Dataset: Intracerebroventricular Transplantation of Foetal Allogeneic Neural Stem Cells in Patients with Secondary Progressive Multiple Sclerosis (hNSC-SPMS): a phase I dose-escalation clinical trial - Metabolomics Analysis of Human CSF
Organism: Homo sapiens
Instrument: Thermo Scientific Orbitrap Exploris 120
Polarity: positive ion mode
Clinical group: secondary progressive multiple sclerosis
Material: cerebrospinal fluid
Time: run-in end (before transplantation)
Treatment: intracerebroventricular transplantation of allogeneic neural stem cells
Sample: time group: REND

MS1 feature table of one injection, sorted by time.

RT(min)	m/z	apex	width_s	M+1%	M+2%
2.08	291.157	9.5e4	6	-	-
2.08	149.023	8.9e4	2	-	-
2.08	181.159	8.5e4	1	-	-
2.08	438.979	5.4e4	1	-	-
2.08	407.066	5.2e4	7	-	-
2.08	633.151	4.5e5	18	53	37
2.08	247.178	3.0e5	1	-	-
2.08	301.199	1.5e5	2	-	-
2.08	347.183	4.6e4	5	-	-
2.09	463.233	1.3e5	1	-	-
2.09	397.834	7.4e4	8	-	-
2.09	385.183	7.2e4	2	-	-
2.09	155.143	6.8e4	7	-	-
2.09	237.146	5.8e4	1	-	-
2.09	214.253	4.9e4	1	-	-
2.09	391.284	4.9e5	6	-	-
2.09	195.065	3.0e5	1	-	-
2.09	398.842	9.1e4	8	-	-
2.09	270.316	5.5e4	1	-	-
2.10	136.022	7.2e5	1	-	-
2.10	239.128	6.8e5	1	-	-
2.10	113.071	4.1e5	1	-	-
2.10	210.185	1.3e5	1	-	-
2.10	265.177	1.2e5	2	-	-
2.10	308.222	1.1e5	2	-	-
2.10	407.848	9.0e4	7	-	-
2.10	337.199	5.1e4	3	-	-
2.10	925.271	3.9e5	5	-	-
2.10	927.269	1.9e5	5	-	-
2.10	80.049	1.7e5	8	-	-
2.10	406.338	1.5e5	6	54	-
2.10	536.166	1.4e5	5	-	-
2.10	272.222	1.4e5	1	-	-
2.10	348.215	1.3e5	2	-	-
2.10	294.204	1.1e5	1	-	-
2.10	384.325	1.0e5	7	-	-
2.10	374.327	8.8e4	1	-	-
2.11	229.180	3.8e5	1	-	-
2.11	268.188	2.7e5	2	-	-
2.11	266.152	2.4e5	2	-	-
2.11	273.254	2.1e5	1	-	-
2.11	174.128	1.4e5	20	-	-
2.11	182.588	1.4e5	1	-	-
2.11	155.107	1.2e5	2	-	-
2.11	505.335	8.2e4	2	-	-
2.11	503.108	5.8e4	11	-	-
2.11	279.232	5.0e4	9	-	-
2.11	151.148	5.0e4	1	-	-
2.11	328.121	2.3e5	1	-	-
2.11	167.107	1.6e5	1	-	-
2.11	257.172	1.5e5	1	-	-
2.11	133.101	1.0e5	1	-	-
2.11	786.602	6.9e4	13	-	-
2.11	91.505	6.6e4	2	-	-
2.11	312.253	6.3e4	6	-	-
2.11	668.178	5.9e4	22	-	-
2.11	590.115	5.4e4	1	-	-
2.11	421.772	4.7e4	6	-	-
2.11	813.685	3.9e5	11	-	-
2.11	318.165	3.5e5	1	-	-
2.11	191.164	3.4e5	1	-	-
2.11	308.136	2.9e5	1	-	-
2.11	454.140	2.3e5	1	-	-
2.11	811.669	2.1e5	13	60	-
2.11	522.128	1.5e5	1	-	-
2.11	157.122	1.4e5	2	-	-
2.11	392.288	1.2e5	7	-	-
2.11	616.177	1.1e5	3	43	-
2.11	139.112	1.1e5	1	-	-
2.11	770.851	7.1e4	6	-	-
2.11	787.669	6.5e4	11	-	-
2.11	692.835	6.1e4	9	-	-
2.11	482.857	4.9e4	5	-	-
2.12	80.948	8.5e5	1	-	-
2.12	240.196	7.8e5	1	-	-
2.12	207.032	7.4e5	1	-	-
2.12	304.894	7.2e5	1	-	-
2.12	270.978	7.2e5	1	-	-
2.12	241.141	7.1e5	1	-	-
2.12	463.131	6.4e5	2	33	-
2.12	498.902	6.2e5	2	7	-
2.12	225.043	6.0e5	1	-	-
2.12	140.068	5.3e5	1	-	-
2.12	218.920	4.9e5	1	-	-
2.12	264.193	3.6e5	1	-	-
2.12	180.990	3.4e5	2	-	-
2.12	372.882	3.3e5	1	-	-
2.12	352.898	3.2e5	2	-	-
2.12	566.889	3.1e5	2	-	-
2.12	420.885	2.9e5	3	-	-
2.12	297.082	2.7e5	16	-	-
2.12	788.617	2.6e5	11	45	17
2.12	249.058	2.5e5	1	-	-
2.12	440.869	2.5e5	2	-	-
2.12	82.945	2.4e5	1	-	-
2.12	810.599	1.8e5	2	-	-
2.12	488.873	1.7e5	4	-	-
2.12	181.988	1.6e5	2	-	-
2.12	377.023	1.6e5	1	-	-
2.12	138.995	1.6e5	2	-	-
2.12	186.981	1.5e5	2	-	-
2.12	284.910	1.5e5	1	-	-
2.12	634.876	1.4e5	4	-	-
2.12	472.902	1.4e5	4	-	-
2.12	835.667	1.4e5	2	54	-
2.12	833.651	1.3e5	2	60	-
2.12	354.895	1.2e5	2	-	-
2.12	782.568	1.2e5	2	77	-
2.12	208.032	1.2e5	1	-	-
2.12	406.953	1.1e5	2	-	-
2.12	474.940	1.0e5	2	-	-
2.12	702.864	1.0e5	9	-	-
2.12	508.857	1.0e5	2	-	-
2.12	556.860	9.8e4	7	-	-
2.12	183.986	9.4e4	2	-	-
2.12	803.170	9.2e4	2	50	-
2.12	256.962	8.7e4	1	-	-
2.12	422.882	8.1e4	2	-	-
2.12	139.963	7.8e4	2	-	-
2.12	140.962	7.5e4	1	-	-
2.12	226.043	7.5e4	1	-	-
2.12	490.870	7.4e4	3	-	-
2.12	384.963	7.3e4	1	-	-
2.12	200.972	6.6e4	5	-	-
2.12	542.928	6.2e4	2	-	-
2.12	576.844	5.8e4	5	-	-
2.12	838.839	5.2e4	6	-	-
2.12	184.889	4.9e4	2	-	-
2.12	263.056	8.2e5	1	-	-
2.12	265.090	2.3e5	1	-	-
2.12	298.111	2.2e5	2	-	-
2.12	760.586	1.9e5	12	55	-
2.12	785.653	1.4e5	11	-	-
2.12	540.890	1.4e5	6	-	-
2.12	313.198	1.3e5	1	-	-
2.12	608.877	1.1e5	8	-	-
2.12	325.199	9.4e4	2	-	-
2.12	265.053	8.2e4	2	-	-
2.12	281.106	7.9e4	1	-	-
2.12	746.606	7.5e4	13	-	-
2.12	336.251	7.4e4	4	-	-
2.12	209.946	7.4e4	4	-	-
2.12	272.258	7.2e4	1	-	-
2.12	799.669	6.7e4	11	-	-
2.12	208.040	6.6e4	1	-	-
2.12	808.583	6.4e4	2	-	-
2.12	807.636	6.2e4	1	-	-
2.12	411.272	6.1e4	2	-	-
2.12	296.258	5.7e4	4	-	-
2.12	298.082	5.6e4	9	-	-
2.13	158.154	6.6e5	1	-	-
2.13	109.065	2.3e5	1	-	-
2.13	199.181	1.3e5	2	-	-
2.13	151.123	1.1e5	1	-	-
2.13	947.198	7.3e4	6	-	-
2.13	815.692	5.7e4	11	-	-
2.13	624.848	5.4e4	11	-	-
2.13	244.191	5.2e4	3	-	-
2.13	313.237	7.9e5	1	-	-
2.13	375.212	6.1e5	1	21	-
2.13	206.131	5.2e5	1	-	-
2.13	151.112	4.0e5	1	-	-
2.13	443.199	2.1e5	1	-	-
2.13	291.204	1.7e5	1	-	-
2.13	277.216	1.2e5	1	-	-
2.13	511.187	1.1e5	1	-	-
2.13	90.008	7.8e4	1	-	-
2.13	429.068	4.8e4	2	-	-
2.14	261.194	8.5e5	1	-	-
2.14	301.075	6.9e5	1	-	-
2.14	409.256	5.9e5	2	21	-
2.14	239.212	5.1e5	1	-	-
2.14	334.235	4.6e5	2	19	-
2.14	110.522	4.0e5	3	-	-
2.14	241.074	2.4e5	1	-	-
2.14	304.300	2.4e5	2	25	-
2.14	209.154	2.3e5	1	-	-
2.14	182.154	2.2e5	1	-	-
2.14	170.154	1.6e5	2	-	-
2.14	109.522	1.5e5	4	-	-
2.14	305.172	1.1e5	4	-	-
2.14	294.243	1.1e5	2	-	-
2.14	151.075	7.9e4	1	-	-
2.14	68.993	6.1e4	12	-	-
2.14	154.990	7.2e5	8	-	-
2.14	415.212	6.7e5	1	-	-
2.14	693.117	4.1e5	4	56	38
2.14	688.162	3.4e5	2	52	40
2.14	215.164	1.8e5	1	-	-
2.14	407.346	1.5e5	3	-	-
2.14	197.154	1.4e5	1	-	-
2.14	118.528	1.2e5	8	-	-
2.14	419.241	1.1e5	1	-	-
2.14	150.091	1.1e5	1	-	-
2.14	406.338	9.7e4	4	-	-
2.14	258.279	9.6e4	2	-	-
2.14	393.298	7.2e4	4	-	-
2.14	100.112	6.6e4	25	-	-
2.14	393.330	5.6e4	3	-	-
2.15	299.104	8.4e5	1	20	-
